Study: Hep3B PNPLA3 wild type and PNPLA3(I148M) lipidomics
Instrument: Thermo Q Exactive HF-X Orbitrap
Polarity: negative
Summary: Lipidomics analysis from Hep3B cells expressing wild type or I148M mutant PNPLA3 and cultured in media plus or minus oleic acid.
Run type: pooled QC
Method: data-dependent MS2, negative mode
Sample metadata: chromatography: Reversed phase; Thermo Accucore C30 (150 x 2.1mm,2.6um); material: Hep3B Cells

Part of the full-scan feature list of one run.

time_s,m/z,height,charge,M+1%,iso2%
1290,612.5652,1.5e4,-,-,-
1290,302.8335,1.7e4,-,-,-
1290,621.6189,3.5e4,-,-,-
1290,599.5620,1.8e4,-,-,-
1291,678.6848,3.1e4,-,-,-
1291,767.7501,1.7e4,-,-,-
1291,679.6609,1.5e4,-,-,-
1291,552.5441,2.3e4,-,-,-
1291,594.5911,1.8e4,-,-,-
1291,227.0921,1.7e4,-,-,-
1291,498.1532,1.5e4,-,-,-
1292,537.5250,7.1e4,-,-,-
1292,719.7282,2.8e4,-,-,-
1292,1012.8714,2.7e4,-,-,-
1292,759.7963,2.2e4,-,-,-
1292,706.7165,2.1e4,-,-,-
1292,608.6066,1.9e4,-,-,-
1292,571.5306,1.8e4,-,-,-
1292,713.6500,1.7e4,-,-,-
1292,667.6600,1.7e4,-,-,-
1292,565.5562,5.0e4,-,-,-
1292,691.6969,4.1e4,1,58,-
1292,573.4917,2.5e4,-,-,-
1292,511.4732,2.4e4,-,-,-
1292,241.9959,2.4e4,-,-,-
1292,685.6175,1.9e4,-,-,-
1292,302.8282,1.8e4,-,-,-
1292,693.6775,1.7e4,-,-,-
1292,651.6302,1.7e4,-,-,-
1292,757.6463,1.6e4,-,-,-
1292,695.6373,1.5e4,-,-,-
1292,830.5916,1.4e4,-,-,-
1292,960.8957,5.7e4,1,68,-
1292,663.6661,4.9e4,1,49,-
1292,551.5407,4.8e4,-,-,-
1292,496.4816,3.2e4,-,-,-
1292,761.7749,3.0e4,1,42,-
1292,607.6033,2.9e4,-,-,-
1292,739.7181,2.6e4,-,-,-
1292,531.4085,2.1e4,-,-,-
1292,611.5416,2.1e4,-,-,-
1292,744.5979,1.8e4,-,-,-
1292,615.5019,1.7e4,-,-,-
1292,789.8063,1.5e4,-,-,-
1292,773.8120,1.4e4,-,-,-
1292,776.7951,1.4e4,-,-,-
1292,797.7425,1.4e4,-,-,-
1293,1011.8691,3.9e4,-,-,-
1293,214.6165,3.1e4,-,-,-
1293,1123.9352,3.0e4,1,50,-
1293,702.5869,3.0e4,-,-,-
1293,524.5127,2.8e4,-,-,-
1293,559.4397,2.8e4,1,53,-
1293,707.6919,2.4e4,-,-,-
1293,735.7233,1.8e4,-,-,-
1293,1926.6850,1.8e4,1,83,76
1293,543.4994,1.6e4,-,-,-
1293,627.5935,1.6e4,-,-,-
1293,539.5051,1.6e4,-,-,-
1293,622.6223,1.6e4,-,-,-
1293,556.4818,1.5e4,-,-,-
1293,733.7443,2.7e4,-,-,-
1293,667.6060,1.6e4,-,-,-
1293,569.4960,1.5e4,-,-,-
1293,1097.9173,1.5e4,-,-,-
1293,761.6035,1.4e4,-,-,-
1294,695.6914,1.8e4,-,-,-
1294,309.0785,1.7e4,-,-,-
1294,959.8284,6.6e4,1,67,21
1295,280.9665,2.4e4,-,-,-
1295,679.6610,1.4e4,-,-,-
1295,250.9643,1.7e4,-,-,-
1298,249.9635,7.2e4,-,-,-
1298,214.6104,2.2e4,-,-,-
1298,345.9823,1.5e4,-,-,-
1298,286.0268,1.4e4,-,-,-
1299,368.9613,3.4e4,-,-,-
1299,214.6149,2.3e4,-,-,-
1300,504.9363,1.5e4,-,-,-
1300,520.9097,1.1e5,-,-,-
1300,299.9188,3.6e4,-,-,-
1300,329.0326,3.0e4,-,-,-
1301,402.9844,1.5e4,-,-,-
1302,326.9883,1.4e4,-,-,-
1303,907.7971,3.3e4,1,59,-
1303,703.7337,2.8e4,1,41,-
1303,795.7821,2.6e4,1,58,-
1303,675.7019,2.5e4,1,51,-
1303,622.6222,2.5e4,-,-,-
1303,647.6710,2.5e4,1,54,-
1303,1555.2286,2.4e4,-,-,-
1303,619.6400,2.3e4,-,-,-
1303,790.8105,2.0e4,-,-,-
1303,437.3999,1.9e4,-,-,-
1303,711.6875,1.9e4,-,-,-
1303,588.4738,1.8e4,-,-,-
1303,797.7419,1.7e4,-,-,-
1303,651.6300,1.7e4,-,-,-
1303,630.5577,1.6e4,-,-,-
1303,708.6961,1.6e4,-,-,-
